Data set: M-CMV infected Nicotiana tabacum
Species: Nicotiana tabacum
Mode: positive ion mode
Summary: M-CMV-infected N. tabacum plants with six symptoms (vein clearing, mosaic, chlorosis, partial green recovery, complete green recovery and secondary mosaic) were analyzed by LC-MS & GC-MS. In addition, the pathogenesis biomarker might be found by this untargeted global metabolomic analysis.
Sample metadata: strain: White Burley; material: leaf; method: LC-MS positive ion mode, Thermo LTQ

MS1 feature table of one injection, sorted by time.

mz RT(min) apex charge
360.3 1.30 1.1e4 -
245.2 1.31 1.5e4 -
296.2 1.31 1.3e4 -
384.0 1.31 1.3e4 -
295.2 1.31 1.1e4 -
234.0 1.31 4.0e4 -
338.9 1.31 3.2e4 1
107.0 1.31 3.0e4 -
82.8 1.31 2.4e4 -
439.0 1.32 6.3e4 -
366.1 1.32 5.3e4 -
267.0 1.32 2.4e4 -
235.1 1.32 2.0e4 -
105.1 1.32 2.0e4 -
289.4 1.32 1.6e4 -
272.2 1.32 1.2e4 -
290.1 1.32 4.4e4 1
288.1 1.32 3.4e4 1
241.2 1.32 3.2e4 -
321.9 1.32 2.8e4 -
148.0 1.32 2.3e4 -
129.2 1.32 2.1e4 -
259.1 1.32 1.4e4 -
236.1 1.32 1.3e4 -
294.2 1.32 1.1e4 -
214.2 1.33 3.4e4 -
221.2 1.33 3.1e4 -
152.1 1.33 1.9e4 -
94.0 1.33 1.1e4 -
274.1 1.34 5.3e4 1
341.0 1.34 1.9e4 -
325.1 1.34 1.6e4 -
287.1 1.34 1.6e4 -
146.2 1.34 1.5e4 -
251.1 1.34 1.3e4 -
342.1 1.34 1.1e4 -
249.2 1.35 3.3e4 -
459.4 1.35 2.4e4 1
269.4 1.35 1.4e4 -
315.2 1.35 1.4e4 -
477.1 1.35 3.1e4 1
415.5 1.35 1.9e4 -
312.3 1.35 1.4e4 -
330.0 1.35 1.2e4 -
378.0 1.36 5.7e4 1
416.0 1.36 5.2e4 1
121.1 1.36 4.2e4 -
318.1 1.36 3.1e4 -
270.2 1.36 2.7e4 -
794.2 1.36 2.3e4 -
208.2 1.36 2.2e4 -
232.2 1.36 2.1e4 -
801.0 1.36 1.7e4 1
424.1 1.36 1.4e4 -
470.2 1.36 1.2e4 -
300.2 1.36 1.6e4 -
374.1 1.36 1.5e4 -
610.3 1.36 1.4e4 -
375.0 1.37 4.0e4 -
357.3 1.37 2.5e4 1
189.2 1.37 1.9e4 -
377.2 1.37 1.8e4 -
142.2 1.38 4.2e4 -
429.3 1.38 3.7e4 -
238.2 1.38 2.5e4 -
430.1 1.38 2.2e4 -
143.2 1.38 1.7e4 -
542.2 1.38 4.1e4 1
307.3 1.38 4.1e4 -
262.0 1.38 3.9e4 -
113.0 1.38 3.8e4 -
613.3 1.38 2.4e4 1
177.1 1.38 2.4e4 -
303.5 1.38 2.0e4 -
263.2 1.38 1.9e4 -
453.9 1.38 1.7e4 1
510.9 1.38 1.6e4 1
578.1 1.38 1.5e4 1
551.4 1.38 1.5e4 1
487.5 1.38 1.5e4 -
344.3 1.38 1.1e4 -
267.2 1.39 5.5e4 -
206.1 1.39 4.0e4 -
599.6 1.39 1.8e4 1
308.0 1.39 1.4e4 -
441.0 1.40 4.1e4 1
156.2 1.40 1.1e4 -
248.1 1.40 1.1e4 -
260.2 1.41 2.9e4 -
193.1 1.41 2.4e4 -
440.5 1.41 1.4e4 -
233.4 1.41 1.1e4 -
261.2 1.41 3.0e4 -
160.2 1.41 2.0e4 -
234.2 1.41 1.4e4 -
242.2 1.41 1.3e4 -
119.0 1.42 4.7e4 -
219.1 1.42 2.4e4 -
141.1 1.42 1.9e4 -
175.1 1.42 1.3e4 -
224.1 1.43 2.5e4 -
322.2 1.43 2.2e4 -
343.3 1.43 1.8e4 -
230.2 1.43 1.7e4 -
684.2 1.43 1.3e4 1
337.4 1.43 1.1e4 -
192.1 1.43 3.9e4 -
174.1 1.43 3.1e4 -
150.1 1.43 2.1e4 -
364.1 1.43 1.4e4 -
221.2 1.43 1.3e4 -
95.5 1.44 1.9e4 -
296.1 1.44 1.4e4 -
104.0 1.44 1.3e4 -
635.2 1.44 1.1e4 -
226.2 1.45 6.0e4 -
236.1 1.45 2.6e4 -
253.1 1.45 1.9e4 -
218.1 1.45 1.4e4 -
290.2 1.45 1.3e4 -
168.1 1.46 6.1e4 -
286.3 1.46 1.6e4 -
229.2 1.46 1.6e4 -
291.2 1.46 1.5e4 -
478.4 1.46 1.3e4 -
228.2 1.46 4.4e4 -
319.0 1.46 2.6e4 1
324.0 1.46 2.0e4 -
123.0 1.47 5.5e4 -
410.0 1.47 2.8e4 1
263.0 1.47 2.8e4 1
214.2 1.47 2.1e4 -
306.2 1.47 1.6e4 -
166.1 1.48 4.8e4 -
149.0 1.48 4.1e4 -
435.3 1.48 1.6e4 1
288.2 1.48 2.1e4 -
474.4 1.48 1.6e4 -
254.1 1.48 1.6e4 -
276.2 1.48 1.3e4 -
475.5 1.48 1.2e4 -
233.3 1.48 1.2e4 -
239.2 1.48 1.2e4 -
114.1 1.48 1.1e4 -
200.1 1.49 4.0e4 -
284.2 1.50 3.1e4 -
314.2 1.50 1.1e4 -
401.2 1.50 1.8e4 1
289.2 1.50 1.5e4 -
89.0 1.51 5.5e4 -
157.1 1.51 5.2e4 -
412.4 1.51 3.8e4 -
252.2 1.51 2.2e4 -
333.3 1.51 1.7e4 -
431.2 1.51 1.7e4 -
369.2 1.51 1.4e4 -
445.2 1.51 1.2e4 1
297.1 1.51 1.2e4 -
590.0 1.52 5.7e4 1
265.2 1.52 2.5e4 -
207.2 1.52 2.2e4 -
502.0 1.52 1.4e4 -
327.1 1.53 1.8e4 -
368.2 1.53 1.6e4 -
588.0 1.53 1.2e4 -
367.2 1.53 1.1e4 -
337.3 1.53 3.8e4 -
370.3 1.53 1.5e4 -
387.2 1.53 1.2e4 -
360.3 1.53 1.1e4 -
229.2 1.55 2.6e4 -
224.1 1.55 2.9e4 -
236.2 1.55 1.7e4 -
95.8 1.56 5.5e4 -
552.4 1.56 3.7e4 1
680.2 1.56 3.2e4 -
300.2 1.56 2.5e4 -
404.2 1.56 1.7e4 -
375.2 1.57 2.4e4 1
277.3 1.57 1.2e4 -
403.5 1.57 1.1e4 -
302.2 1.57 1.3e4 -
246.2 1.57 1.1e4 -
254.2 1.58 3.7e4 1
319.2 1.58 1.5e4 1
233.3 1.58 1.1e4 -
261.2 1.58 1.1e4 -
192.1 1.59 1.2e4 -
295.3 1.59 1.2e4 -
152.1 1.60 3.0e4 -
189.2 1.60 2.4e4 -
294.2 1.60 1.7e4 -
122.1 1.60 1.6e4 -
146.1 1.60 2.7e4 -
257.2 1.60 1.6e4 -
204.1 1.61 5.0e4 -
210.1 1.61 4.8e4 -
124.1 1.61 4.2e4 -
303.4 1.61 1.6e4 -
216.2 1.61 1.5e4 -
324.2 1.61 1.4e4 -
130.1 1.61 1.3e4 -
240.1 1.62 3.8e4 -
238.4 1.62 3.8e4 -
328.1 1.62 2.0e4 -
242.1 1.62 2.0e4 -
268.2 1.62 1.4e4 -
333.2 1.62 1.3e4 -
203.1 1.63 2.9e4 -
366.1 1.63 2.1e4 -
226.1 1.63 1.6e4 -
375.4 1.63 1.3e4 -
249.1 1.64 2.5e4 -
262.3 1.64 1.5e4 -
85.1 1.65 1.6e4 -
230.2 1.65 2.4e4 -
191.1 1.65 1.5e4 -
261.1 1.66 2.0e4 -
371.3 1.67 2.2e4 -
160.2 1.67 2.1e4 -
478.3 1.67 1.2e4 -
366.1 1.68 5.5e4 -
320.2 1.68 4.1e4 1
213.1 1.68 2.9e4 -
340.1 1.68 2.9e4 1
212.1 1.68 2.4e4 -
270.1 1.68 2.0e4 -
175.0 1.68 2.0e4 -
156.1 1.68 1.9e4 -
120.0 1.68 1.4e4 -
273.1 1.68 1.2e4 -
459.2 1.68 1.1e4 -
457.1 1.68 1.1e4 -
250.2 1.68 4.5e4 -
275.2 1.68 2.1e4 -
322.3 1.68 1.8e4 -
375.5 1.68 1.3e4 -
252.2 1.69 4.4e4 -
328.2 1.69 4.1e4 1
100.0 1.69 3.3e4 -
251.3 1.69 1.7e4 -
190.1 1.70 3.1e4 -
367.2 1.70 1.8e4 -
242.1 1.70 1.7e4 -
284.2 1.70 1.4e4 -
395.3 1.70 1.3e4 -
148.1 1.70 3.7e4 -
234.1 1.70 2.2e4 -
326.1 1.70 1.7e4 1
365.5 1.70 1.1e4 -
151.1 1.71 4.3e4 -
173.1 1.72 2.8e4 -
253.0 1.72 1.9e4 -
396.4 1.72 1.1e4 -
538.3 1.73 4.6e4 1
363.3 1.73 1.4e4 -
134.0 1.74 3.0e4 -
243.4 1.75 6.0e4 -
443.4 1.75 4.3e4 1
789.6 1.75 2.3e4 1
485.5 1.75 1.8e4 1
383.3 1.75 1.5e4 1
404.3 1.75 1.1e4 -
392.2 1.75 2.4e4 -
290.2 1.76 1.7e4 -
453.3 1.76 1.4e4 1
282.2 1.77 6.5e4 1
209.2 1.77 4.2e4 -
275.3 1.77 3.0e4 -
262.2 1.77 2.3e4 -
188.1 1.77 2.1e4 -
340.1 1.77 1.1e4 -
128.2 1.78 3.4e4 -
455.4 1.78 2.2e4 1
378.3 1.78 1.2e4 -
269.4 1.78 1.1e4 -
306.2 1.78 1.1e4 -
114.0 1.78 3.1e4 -
403.5 1.78 2.3e4 -
218.1 1.78 1.9e4 -
298.1 1.78 1.5e4 -
295.3 1.78 1.1e4 -
281.2 1.79 2.2e4 -
236.3 1.79 1.9e4 -
318.2 1.79 1.6e4 -
276.2 1.79 1.5e4 -
242.1 1.81 4.8e4 -
237.1 1.81 3.6e4 -
307.2 1.81 1.7e4 -
438.5 1.81 1.4e4 -
322.2 1.81 1.3e4 -
461.0 1.82 4.5e4 1
190.2 1.82 4.2e4 -
319.2 1.82 1.9e4 -
232.1 1.82 1.6e4 -
286.3 1.83 2.3e4 -
224.2 1.83 1.5e4 -
335.3 1.83 1.1e4 -
388.4 1.83 1.1e4 -
177.2 1.83 1.3e4 -
144.2 1.84 4.0e4 -
627.6 1.84 3.8e4 -
201.0 1.84 2.7e4 -
162.2 1.84 2.4e4 -
185.1 1.85 5.8e4 -
219.2 1.85 2.4e4 -
374.3 1.85 2.3e4 1
192.1 1.85 1.4e4 -
95.6 1.86 6.4e4 -
457.3 1.86 1.3e4 -
282.2 1.86 5.2e4 1
211.1 1.86 2.7e4 -
301.3 1.86 1.3e4 -
215.1 1.86 1.2e4 -
253.2 1.86 1.2e4 -
388.2 1.86 1.2e4 -
364.1 1.87 1.2e4 -
260.2 1.87 1.2e4 -
302.3 1.88 5.7e4 -
303.4 1.88 4.4e4 -
485.6 1.88 3.6e4 1
244.1 1.88 2.9e4 -
305.1 1.88 2.7e4 -
298.1 1.88 2.3e4 -
248.2 1.88 1.3e4 -
452.1 1.88 5.4e4 1
521.4 1.88 2.4e4 1
382.2 1.88 1.9e4 -
370.4 1.88 1.5e4 -
343.1 1.89 3.9e4 -
451.2 1.89 2.3e4 -
744.5 1.89 1.2e4 -
170.3 1.90 4.1e4 -
627.5 1.90 2.1e4 1
251.2 1.90 2.1e4 -
450.0 1.90 1.3e4 -
82.3 1.90 1.2e4 -
341.8 1.90 1.1e4 -
435.3 1.90 1.1e4 -
339.1 1.90 3.8e4 1
338.2 1.90 2.7e4 -
337.2 1.90 2.1e4 -
262.2 1.90 1.7e4 -
247.1 1.91 2.7e4 -
330.3 1.91 1.9e4 -
289.2 1.91 1.4e4 -
297.0 1.92 2.2e4 -
250.2 1.92 2.2e4 -
239.1 1.92 2.1e4 -
430.2 1.92 2.1e4 1
713.9 1.92 2.0e4 -
445.0 1.92 1.9e4 -
443.4 1.92 1.8e4 -
353.1 1.92 1.4e4 -
288.2 1.92 1.2e4 -
556.1 1.92 1.2e4 -
120.1 1.92 1.2e4 -
536.2 1.92 1.1e4 -
225.1 1.92 3.3e4 -
392.2 1.92 2.3e4 1
235.2 1.92 1.7e4 -
249.2 1.92 1.6e4 -
208.1 1.92 1.4e4 -
295.5 1.92 1.4e4 -
419.4 1.92 1.1e4 -
100.0 1.93 3.4e4 -
227.2 1.93 2.1e4 -
252.2 1.93 1.3e4 -
233.3 1.93 1.3e4 -
298.1 1.94 2.5e4 1
270.2 1.94 1.6e4 -
449.3 1.94 1.5e4 -
219.1 1.94 5.2e4 -
221.1 1.94 2.2e4 -
237.2 1.94 1.8e4 -
246.2 1.94 1.3e4 -
82.9 1.95 3.1e4 -
408.1 1.95 1.9e4 -
323.6 1.95 1.7e4 -
512.2 1.95 1.5e4 -
464.3 1.95 1.1e4 -
242.4 1.96 5.1e4 -
324.2 1.96 3.3e4 -
194.2 1.96 3.0e4 -
399.5 1.96 2.6e4 -
154.0 1.96 1.6e4 -
260.2 1.97 2.7e4 -
374.3 1.97 1.1e4 -
284.2 1.98 3.3e4 -
224.2 1.98 2.2e4 -
385.0 1.98 1.7e4 -
455.5 1.98 1.6e4 -
309.2 1.99 1.4e4 -
203.1 2.01 4.9e4 -
184.1 2.02 5.4e4 -
347.5 2.02 3.4e4 -
485.9 2.02 2.1e4 1
353.1 2.02 1.6e4 -
469.3 2.02 1.6e4 1
353.3 2.03 2.9e4 -
